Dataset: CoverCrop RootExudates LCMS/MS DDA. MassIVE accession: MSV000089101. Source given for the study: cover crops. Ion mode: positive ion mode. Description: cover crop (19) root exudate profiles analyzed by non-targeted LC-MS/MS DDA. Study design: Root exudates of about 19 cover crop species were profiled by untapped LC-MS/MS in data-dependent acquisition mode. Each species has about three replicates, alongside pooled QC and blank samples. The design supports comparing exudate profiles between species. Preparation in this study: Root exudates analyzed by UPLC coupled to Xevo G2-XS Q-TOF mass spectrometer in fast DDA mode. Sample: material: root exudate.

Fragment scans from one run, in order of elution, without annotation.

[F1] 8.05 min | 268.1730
81.072 163
85.104 226
95.088 902
97.102 358
98.098 233
99.046 179
108.053 326
109.063 171
109.107 194
119.087 280
121.107 769
135.120 218
161.062 218
163.119 350
171.064 257
171.105 218
172.114 326
175.109 194
177.120 260
177.130 999
199.120 187
199.152 264
204.107 194
210.125 194
210.138 171
217.197 187
225.153 171
238.159 288

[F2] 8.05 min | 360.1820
101.059 200
111.006 87
111.012 281
117.072 59
127.029 110
129.019 999
130.022 211
130.046 85
137.069 46
139.000 223
139.009 115
140.006 399
147.042 57
157.014 141
165.059 67
175.025 75
185.080 43
186.088 110
207.070 56
228.198 65
235.056 40
237.128 47
240.870 42
249.194 40
281.120 44
285.176 47
298.280 53
332.746 122

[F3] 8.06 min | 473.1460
206.046 829
268.264 999
269.266 64
269.275 40
335.307 214
336.310 73

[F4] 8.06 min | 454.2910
268.266 331
269.266 999
270.264 49
270.274 132
271.275 151

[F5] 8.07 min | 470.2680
268.264 999
269.265 137
313.322 146
360.009 45

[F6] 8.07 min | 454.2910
268.261 204
268.272 94
269.267 999
270.270 147
271.273 75

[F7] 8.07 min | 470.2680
268.263 999
269.267 105
313.321 160
313.333 57
360.010 50

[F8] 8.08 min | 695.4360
268.263 999
269.269 123
470.291 43
627.268 160
672.326 67

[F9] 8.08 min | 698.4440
206.046 86
473.301 999
474.303 171

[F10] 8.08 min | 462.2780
268.264 999
269.267 144
313.322 103

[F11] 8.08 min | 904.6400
268.266 87
269.269 114
270.275 17
451.320 265
452.326 194
453.316 116
453.333 77
454.317 97
454.334 55
455.304 12
837.487 13
904.639 999

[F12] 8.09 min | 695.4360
268.263 999
269.267 128
313.324 51
470.291 77
627.264 195
672.327 95

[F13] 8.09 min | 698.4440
206.045 82
268.264 43
473.301 999
474.308 179

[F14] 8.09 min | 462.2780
268.263 999
269.269 153
269.278 53
313.323 144

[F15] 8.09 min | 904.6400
268.264 150
268.276 61
269.264 50
269.277 27
312.051 26
451.311 113
451.331 407
452.321 191
452.341 97
453.316 346
453.336 109
453.353 26
454.319 117
454.338 109
473.304 21
473.321 50
559.406 31
578.856 19
675.880 23
695.957 24
721.572 30
730.359 21
730.397 50
730.852 30
829.287 19
868.404 30
887.377 23
904.628 999

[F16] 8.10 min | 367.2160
69.071 284
81.074 268
95.063 195
105.040 203
119.088 333
125.096 195
131.093 341
165.090 447
188.225 195
189.094 195
195.060 276
199.146 219
207.106 203
211.136 211
239.139 195
245.148 309
250.180 236
250.987 219
269.230 999
270.233 219
280.183 366
283.144 317
304.277 479
312.226 374
321.226 325
324.238 219
326.209 228
367.214 292

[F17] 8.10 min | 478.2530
89.058 52
125.067 59
147.115 55
166.168 113
176.147 57
214.081 67
231.082 73
252.129 61
268.264 999
277.187 79
297.164 85
299.235 59
331.135 54
353.229 54
392.096 52
396.128 73
399.170 54
408.106 65
411.188 156
411.203 112
416.277 61
417.314 99
418.316 57
424.725 61
432.277 83
446.114 65
447.262 55
449.249 59

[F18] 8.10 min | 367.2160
98.104 307
121.066 268
151.121 337
157.072 258
164.060 248
167.044 515
177.092 337
184.103 297
192.178 446
212.214 387
222.145 248
229.117 278
236.102 545
254.126 278
268.108 724
268.226 377
269.228 999
269.237 482
274.129 684
275.184 297
279.254 634
281.148 317
285.124 258
289.204 485
314.332 466
326.221 426
327.158 734
336.285 287

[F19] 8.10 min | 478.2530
67.061 414
143.090 237
167.041 385
177.078 244
177.119 244
177.133 274
194.160 303
218.076 414
229.047 318
230.216 281
244.154 318
252.167 473
253.027 318
268.271 676
282.188 244
314.124 281
333.245 259
346.190 237
353.227 274
355.161 244
411.197 451
411.220 326
414.178 296
417.299 289
432.200 244
432.280 437
454.516 266
478.256 999

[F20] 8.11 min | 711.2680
149.025 74
207.065 368
265.107 999
450.224 42
471.165 183
677.220 66
692.031 93

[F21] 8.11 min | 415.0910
106.024 749
119.086 541
143.001 555
149.031 999
166.084 680
171.006 333
181.117 374
191.103 319
205.122 347
219.137 361
220.149 624
235.128 333
251.090 361
273.167 361
282.184 333
295.154 513
296.110 388
301.148 458
313.171 333
313.206 361
325.268 347
326.273 388
333.149 582
352.262 374
371.218 610
374.181 458
388.314 361
399.196 486

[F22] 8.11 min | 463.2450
123.125 777
137.130 428
138.137 428
163.118 428
165.048 697
169.129 586
215.144 682
216.033 682
230.156 460
243.081 491
263.125 491
268.274 491
283.936 396
299.088 523
304.167 793
317.180 460
322.178 666
328.977 412
339.067 460
364.211 460
377.162 697
389.240 412
398.110 444
417.270 728
420.275 539
432.223 428
445.294 999
445.314 412

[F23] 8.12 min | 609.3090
91.062 403
247.093 671
249.151 388
263.210 999
266.176 507
309.290 731
315.010 462
347.182 686
347.206 388
365.262 418
381.149 433
395.075 761
400.174 492
405.166 477
409.175 403
409.222 492
417.311 433
425.174 492
451.328 403
460.287 507
491.209 492
497.338 418
533.355 940
552.187 761
562.269 552
565.392 567
577.354 805
600.299 433

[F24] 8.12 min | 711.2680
149.025 53
207.065 263
207.076 53
265.107 999
471.169 82

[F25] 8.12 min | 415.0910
84.082 333
96.061 655
97.070 333
105.037 289
107.084 322
109.101 510
115.031 611
119.086 266
121.107 364
163.108 277
167.076 311
201.142 300
203.156 999
204.165 266
205.121 422
215.094 466
247.131 311
252.163 266
299.169 266
319.083 344
333.240 466
358.212 355
371.277 277
374.191 644
375.212 644
397.158 277
397.184 510
397.243 422

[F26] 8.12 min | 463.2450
83.053 454
128.099 348
142.087 469
174.087 363
174.134 484
184.096 378
201.181 545
237.111 363
241.146 363
253.097 363
308.123 500
319.078 726
323.094 500
329.052 500
335.189 545
346.176 575
363.147 363
373.225 590
374.269 530
416.281 802
423.202 378
423.218 476
427.244 560
445.274 666
445.355 409
446.200 999
446.260 363
455.210 363

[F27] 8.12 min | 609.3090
167.139 75
185.065 55
189.054 112
207.062 94
207.071 106
229.053 66
247.101 99
247.139 75
279.176 62
294.171 53
296.238 73
351.225 79
396.072 60
430.249 101
439.703 60
456.199 57
503.256 84
503.554 202
515.254 81
539.229 60
559.847 60
565.458 55
568.790 55
580.292 72
592.383 73
593.321 84
600.828 55
609.310 999

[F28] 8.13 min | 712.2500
149.023 58
207.065 261
207.075 111
265.107 999
266.111 105

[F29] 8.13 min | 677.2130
149.022 123
189.056 42
207.065 192
247.103 61
265.110 999
266.112 106
471.160 75

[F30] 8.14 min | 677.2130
149.023 113
207.067 239
265.108 999
266.109 111
399.193 77
413.123 48
471.153 64
471.174 100
500.314 51
601.193 46

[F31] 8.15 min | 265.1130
81.068 157
91.058 150
105.069 277
107.083 242
108.093 172
117.075 131
119.089 366
121.029 160
121.064 552
121.107 128
131.090 715
133.101 267
135.078 418
135.085 478
135.120 175
145.104 150
149.024 999
149.090 167
149.096 436
149.135 155
159.115 221
159.124 267
173.100 132
177.128 917
223.141 172
224.136 132
237.145 155
249.161 185

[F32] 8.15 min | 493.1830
139.992 45
156.090 45
171.085 84
202.202 45
233.134 46
259.163 60
266.103 46
313.230 406
313.247 78
314.235 64
329.084 72
356.198 73
365.174 91
395.242 999
396.245 162
400.221 45
417.157 68
446.257 67
452.213 54
454.239 72
461.292 51
461.743 46
463.311 49
464.310 73
465.708 62
475.235 180
475.266 54
475.317 70

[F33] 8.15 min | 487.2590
71.086 575
100.110 725
109.108 369
113.124 479
143.089 575
145.058 424
150.032 547
161.134 410
180.107 465
211.153 369
219.092 506
243.152 410
245.129 356
251.191 451
336.264 684
357.088 410
367.187 383
390.283 794
391.191 465
419.267 479
423.323 383
431.680 643
441.209 999
446.178 520
447.260 465
457.706 438
469.448 752
471.233 465

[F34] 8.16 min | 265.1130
77.041 128
91.054 196
93.068 125
101.032 206
105.069 132
107.085 796
111.050 166
119.087 318
121.103 718
122.032 122
123.084 132
131.082 125
135.080 890
135.113 351
135.122 142
136.085 297
149.021 775
149.029 372
149.098 419
149.135 280
159.118 784
160.121 159
163.111 162
177.080 142
177.132 999
183.108 149
196.120 125
207.045 189

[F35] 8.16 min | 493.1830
127.071 62
167.114 51
195.062 62
214.160 79
240.268 85
251.095 71
288.195 79
297.214 75
313.221 199
313.241 550
314.243 229
315.133 68
341.204 88
357.019 56
389.270 60
395.236 999
395.249 844
396.245 212
399.165 56
406.318 64
441.313 62
448.223 60
451.222 62
465.226 54
466.375 53
469.717 62
475.285 71
476.264 100

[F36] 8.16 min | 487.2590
83.088 272
100.114 999
123.005 212
130.062 272
151.068 204
180.179 265
189.054 219
199.094 916
210.091 204
214.087 356
219.101 250
225.012 212
245.112 590
252.130 219
268.283 250
323.102 272
334.270 885
339.236 295
360.918 265
365.152 416
385.241 227
397.675 265
417.355 295
441.223 288
443.143 212
445.133 204
459.276 204
482.657 257

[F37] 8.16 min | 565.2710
125.060 171
135.086 165
171.008 183
208.976 165
235.072 171
272.183 159
281.186 159
301.252 214
315.204 165
323.247 171
326.046 177
334.142 159
370.976 177
376.155 177
378.177 202
382.291 165
382.342 177
387.117 171
409.170 281
409.189 170
417.277 251
435.336 171
474.232 177
515.238 183
525.195 257
538.275 220
548.262 251
565.272 999

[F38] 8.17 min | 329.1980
78.042 81
106.096 97
107.092 185
119.089 190
121.097 169
135.081 191
135.115 164
143.092 139
145.097 181
146.103 81
149.095 166
149.104 117
149.133 97
163.112 710
163.121 488
177.128 999
178.129 97
187.111 113
188.115 99
191.107 620
192.106 81
205.122 591
206.132 81
219.105 145
221.108 187
247.237 216
284.260 91
289.164 202

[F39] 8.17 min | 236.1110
77.045 71
81.071 140
93.069 163
105.077 68
107.086 301
107.091 92
109.101 80
121.099 123
122.109 114
133.919 108
138.956 134
148.050 77
156.087 68
163.120 128
176.144 111
179.087 108
191.110 100
194.103 68
206.098 183
207.102 165
207.112 88
208.101 143
208.113 142
208.121 168
219.080 97
221.120 999
221.132 564
222.113 66

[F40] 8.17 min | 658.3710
72.044 161
171.060 220
171.070 728
175.107 135
189.087 157
194.087 148
198.155 352
207.063 339
229.042 165
265.102 161
413.125 548
424.223 157
427.188 178
429.282 170
453.151 639
456.292 122
467.248 148
470.286 178
471.171 200
511.163 476
525.770 126
536.168 122
554.836 174
630.361 239
640.372 191
640.395 130
648.337 187
658.378 999

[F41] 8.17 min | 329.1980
107.083 98
128.971 81
131.084 114
135.116 166
136.141 81
145.111 86
146.103 124
149.097 166
159.114 135
163.108 407
163.117 129
164.121 93
177.115 104
177.128 665
181.129 219
182.079 93
191.108 999
192.111 115
192.120 207
205.121 179
223.141 112
231.088 95
247.216 138
268.271 114
270.241 109
284.263 202
289.156 194
302.205 107

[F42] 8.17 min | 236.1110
80.047 64
85.044 51
93.068 151
95.084 54
98.052 84
107.087 69
112.075 59
113.077 66
121.071 77
123.084 133
135.944 61
139.062 54
147.053 77
165.075 125
170.091 64
178.077 61
192.078 84
208.043 102
208.112 145
208.119 75
213.063 54
220.107 174
220.115 201
221.120 999
222.117 161
222.131 350
222.139 100
234.130 54

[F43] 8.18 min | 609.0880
87.048 231
89.060 231
111.082 384
160.109 336
291.200 394
293.176 240
333.141 240
344.145 999
347.197 307
386.738 250
395.082 384
399.191 259
407.200 259
409.217 336
411.168 269
411.293 336
419.322 259
422.214 317
429.184 250
433.021 307
462.169 269
464.207 278
471.310 307
484.221 259
522.326 403
554.214 327
562.788 269
581.170 355

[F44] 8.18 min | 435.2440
81.068 500
100.040 433
120.977 400
122.032 366
144.047 333
151.121 400
152.044 322
163.114 300
189.131 666
221.136 511
235.140 411
249.120 311
249.158 644
251.128 333
257.129 533
268.268 311
303.212 366
333.210 377
338.274 741
343.796 999
344.139 322
348.231 479
351.213 311
353.246 333
373.280 644
413.199 433
417.248 522
417.263 483

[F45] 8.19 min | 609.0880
71.062 697
89.065 565
95.084 584
123.048 622
180.118 622
229.051 924
230.045 565
231.151 999
245.112 622
261.168 622
305.027 528
336.259 792
342.108 622
347.106 584
380.222 565
389.217 811
403.098 716
403.110 886
403.281 528
412.835 565
421.243 697
425.220 641
432.294 735
436.254 716
492.333 603
515.751 829
537.175 716
580.290 565

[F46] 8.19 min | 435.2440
99.043 430
133.099 329
136.098 367
137.129 392
155.066 860
157.090 771
160.045 342
171.116 506
175.102 544
195.125 481
204.109 405
229.112 354
256.272 342
272.100 354
322.212 367
324.372 354
332.229 835
335.130 999
363.228 797
368.149 367
375.227 506
388.289 784
391.249 632
391.301 392
394.182 379
407.034 379
414.699 342
435.238 864

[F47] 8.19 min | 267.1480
69.074 348
77.006 662
109.108 449
111.130 584
119.051 370
121.099 999
147.111 449
149.024 325
156.892 471
160.123 281
161.134 281
165.033 281
181.076 449
182.097 382
191.183 370
193.101 281
209.117 673
211.141 370
211.155 370
215.188 483
217.198 625
218.202 292
222.138 460
225.132 528
235.142 314
250.154 483
250.167 404
252.174 337

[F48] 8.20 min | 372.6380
73.049 246
91.056 67
95.092 105
105.032 64
149.023 64
150.098 97
224.118 74
239.142 69
250.974 146
250.982 87
258.233 118
266.997 999
267.011 550
267.272 64
267.995 235
273.098 123
287.131 82
289.240 95
290.138 102
304.216 92
310.227 115
333.191 105
355.060 211
355.071 99
356.068 92
356.292 115
357.218 87
369.060 67

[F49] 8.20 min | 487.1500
100.115 743
121.030 262
121.105 242
175.116 252
189.089 262
201.088 303
220.138 282
235.168 434
251.091 525
263.170 272
268.229 282
285.143 313
305.188 272
306.121 293
318.183 272
344.186 353
353.134 262
369.171 262
385.273 262
391.300 353
399.160 434
416.310 373
429.190 999
430.201 888
430.223 343
445.216 272
446.245 414
452.251 424

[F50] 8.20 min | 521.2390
114.087 555
125.099 366
137.098 530
214.124 378
228.124 353
230.082 315
285.715 328
290.101 378
296.100 315
297.225 328
307.084 555
307.184 681
309.310 505
317.193 542
331.225 328
377.083 429
397.257 378
400.166 353
400.221 366
404.215 479
417.396 378
423.297 391
440.170 328
477.220 391
480.156 542
483.280 530
503.265 618
521.238 999

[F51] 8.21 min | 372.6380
74.051 124
133.070 65
136.109 60
139.118 103
147.080 57
154.045 60
167.999 65
176.184 57
203.040 79
203.109 57
244.103 103
244.120 72
247.117 120
250.969 72
257.145 65
266.991 332
267.000 999
267.994 110
268.003 105
271.183 57
277.824 62
298.177 74
305.204 62
309.228 79
316.178 62
338.214 62
355.090 143
355.212 189
